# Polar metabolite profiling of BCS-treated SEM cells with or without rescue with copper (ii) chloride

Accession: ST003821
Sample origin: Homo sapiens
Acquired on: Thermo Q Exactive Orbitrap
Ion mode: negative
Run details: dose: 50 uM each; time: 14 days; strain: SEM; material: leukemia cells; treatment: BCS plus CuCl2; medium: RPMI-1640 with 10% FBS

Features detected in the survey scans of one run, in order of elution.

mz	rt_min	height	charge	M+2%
128.035	17.40	5.5e5	-	-
250.948	17.45	3.5e5	-	-
166.054	17.45	6.5e5	-	-
121.030	17.48	7.9e5	-	-
128.035	17.53	5.9e5	-	-
96.977	17.55	2.0e5	-	-
121.030	17.66	8.3e5	-	-
172.970	17.66	3.1e5	-	-
143.108	17.68	8.8e5	-	-
329.925	17.68	9.3e4	-	-
314.886	17.70	2.5e5	-	-
154.960	17.73	2.4e5	-	-
128.035	17.84	5.6e5	-	-
166.054	17.89	5.6e5	-	-
414.846	17.94	9.3e4	-	-
180.958	17.97	1.5e5	-	-
91.022	18.04	2.0e6	-	-
254.919	18.07	2.1e5	-	-
121.030	18.09	8.1e5	-	-
204.913	18.09	1.4e5	-	-
354.879	18.09	1.3e5	-	-
376.861	18.20	1.4e5	-	-
194.952	18.25	1.1e5	-	-
121.029	18.27	9.3e5	-	-
93.001	18.30	1.1e5	-	-
134.986	18.38	1.6e5	-	-
82.974	18.40	2.9e5	-	-
163.015	18.40	1.7e5	-	-
166.040	18.40	1.0e5	-	-
229.024	18.40	9.6e4	-	-
838.398	18.42	1.5e5	-	-
384.876	18.42	1.1e5	-	-
250.145	18.42	1.1e5	-	-
966.016	18.45	1.9e5	-	-
944.028	18.45	1.8e5	-	-
92.022	18.45	1.6e5	-	-
101.989	18.45	1.5e5	-	-
123.004	18.45	1.1e5	-	-
346.915	18.45	1.0e5	-	-
303.909	18.47	2.5e5	-	-
84.991	18.47	1.7e5	-	-
754.422	18.47	1.6e5	-	-
352.894	18.47	1.3e5	-	-
79.865	18.47	1.0e5	-	-
82.975	18.50	7.0e5	-	-
185.972	18.50	3.1e5	-	-
739.762	18.50	2.9e5	-	-
386.881	18.50	2.8e5	-	-
162.951	18.50	2.7e5	-	-
281.248	18.50	1.9e5	-	-
122.931	18.50	1.7e5	-	-
374.888	18.50	1.2e5	-	-
408.856	18.50	1.0e5	-	-
189.943	18.52	8.8e5	-	-
162.953	18.52	7.5e5	-	-
767.418	18.52	6.2e5	-	-
228.942	18.52	6.1e5	-	-
180.926	18.52	3.1e5	-	-
334.917	18.52	2.9e5	-	-
208.954	18.52	2.8e5	-	-
115.001	18.52	2.8e5	-	-
580.813	18.52	2.8e5	-	-
792.747	18.52	2.5e5	-	-
91.639	18.52	2.5e5	-	-
760.758	18.52	2.2e5	-	-
286.890	18.52	2.1e5	-	-
402.372	18.52	1.7e5	-	-
392.856	18.52	1.7e5	-	-
335.055	18.52	1.2e5	-	-
373.885	18.52	1.1e5	-	-
310.935	18.55	1.6e6	-	-
484.850	18.55	1.4e6	1	-
190.955	18.55	9.5e5	-	-
182.989	18.55	6.6e5	-	-
633.297	18.55	5.1e5	-	-
654.790	18.55	4.9e5	-	-
306.922	18.55	4.3e5	-	-
389.877	18.55	4.0e5	-	-
334.880	18.55	3.9e5	-	-
356.904	18.55	3.4e5	-	-
378.886	18.55	3.1e5	-	-
229.026	18.55	3.0e5	-	-
226.018	18.55	2.8e5	-	-
246.898	18.55	2.5e5	-	-
164.978	18.55	2.2e5	-	-
683.778	18.55	1.7e5	-	-
150.962	18.55	1.7e5	-	-
590.815	18.55	1.7e5	-	-
103.413	18.55	1.7e5	-	-
334.734	18.55	1.7e5	-	-
420.864	18.55	1.4e5	-	-
180.971	18.55	1.4e5	-	-
243.979	18.55	1.2e5	-	-
653.797	18.57	2.5e5	-	-
334.938	18.57	2.1e5	-	-
323.906	18.57	1.3e5	-	-
376.907	18.57	1.5e6	-	-
277.925	18.57	1.1e6	-	-
802.741	18.57	8.3e5	-	-
482.871	18.57	7.9e5	-	-
134.973	18.57	7.8e5	-	-
296.920	18.57	6.8e5	-	-
950.694	18.57	6.2e5	-	-
825.231	18.57	4.1e5	-	-
522.863	18.57	3.7e5	-	-
580.314	18.57	3.4e5	-	-
468.855	18.57	3.3e5	-	-
372.894	18.57	3.1e5	-	-
156.955	18.57	3.1e5	-	-
124.972	18.57	2.8e5	-	-
673.799	18.57	2.2e5	-	-
383.889	18.57	2.1e5	-	-
232.925	18.57	1.7e5	-	-
240.950	18.57	1.7e5	-	-
527.330	18.57	1.7e5	-	-
401.084	18.57	1.6e5	-	-
147.030	18.57	1.5e5	-	-
574.821	18.57	1.3e5	-	-
349.389	18.57	1.3e5	-	-
189.008	18.57	1.2e5	-	-
646.789	18.57	1.0e5	-	-
481.887	18.57	9.8e4	-	-
309.951	18.59	9.3e5	1	-
294.932	18.59	1.3e5	-	-
652.791	18.60	1.6e6	-	-
368.384	18.60	1.6e6	2	-
401.370	18.60	1.5e6	-	-
908.711	18.60	1.0e6	-	-
343.897	18.60	9.7e5	-	-
82.975	18.60	7.7e5	-	-
873.383	18.60	6.6e5	-	-
983.678	18.60	6.3e5	-	-
237.932	18.60	6.2e5	-	-
362.891	18.60	5.9e5	-	-
864.724	18.60	5.9e5	-	-
739.261	18.60	5.0e5	-	-
560.317	18.60	4.9e5	2	-
375.923	18.60	4.1e5	-	-
91.639	18.60	4.0e5	-	-
480.852	18.60	3.8e5	-	-
845.229	18.60	3.6e5	-	-
182.005	18.60	3.1e5	-	-
866.723	18.60	2.8e5	-	-
825.063	18.60	2.8e5	-	-
244.963	18.60	2.7e5	-	-
696.775	18.60	2.7e5	-	-
79.865	18.60	2.6e5	-	-
454.352	18.60	2.5e5	-	-
71.011	18.60	2.4e5	-	-
102.990	18.60	2.2e5	-	-
352.863	18.60	2.2e5	-	-
211.953	18.60	2.2e5	-	-
388.887	18.60	1.7e5	-	-
198.984	18.60	1.6e5	-	-
73.978	18.60	1.5e5	-	-
403.877	18.60	1.4e5	-	-
73.727	18.60	1.1e5	-	-
655.290	18.60	1.0e5	-	-
683.443	18.61	4.0e5	-	-
478.857	18.61	2.8e5	-	-
567.832	18.61	1.7e5	-	-
80.012	18.62	1.4e6	-	-
453.850	18.62	1.3e6	-	-
171.960	18.62	1.1e6	-	-
526.828	18.62	9.4e5	-	-
203.987	18.62	7.9e5	-	-
789.409	18.62	7.5e5	-	-
295.405	18.62	6.6e5	-	-
860.053	18.62	6.4e5	-	-
732.095	18.62	5.7e5	-	-
754.088	18.62	5.3e5	-	-
613.301	18.62	5.2e5	-	-
99.006	18.62	3.1e5	-	-
167.961	18.62	2.7e5	-	-
384.876	18.62	1.9e5	-	-
315.401	18.62	1.8e5	-	-
168.012	18.62	1.7e5	-	-
154.994	18.62	1.5e5	-	-
100.219	18.62	1.5e5	-	-
333.899	18.62	1.4e5	-	-
331.894	18.62	1.3e5	-	-
76.199	18.62	1.0e5	-	-
416.899	18.64	1.2e6	-	-
400.813	18.64	2.7e5	-	-
438.865	18.64	2.0e5	-	-
692.787	18.64	1.2e5	-	-
246.942	18.64	1.8e6	-	-
844.729	18.64	1.3e6	-	-
877.714	18.64	1.3e6	-	-
269.958	18.64	1.2e6	-	-
897.709	18.64	9.6e5	-	-
228.920	18.64	8.2e5	-	-
442.865	18.64	7.6e5	-	-
228.922	18.64	7.0e5	-	-
313.918	18.64	6.2e5	-	-
686.281	18.64	6.1e5	2	-
666.282	18.64	6.0e5	2	-
176.976	18.64	6.0e5	-	-
145.984	18.64	5.7e5	-	-
895.373	18.64	4.4e5	-	-
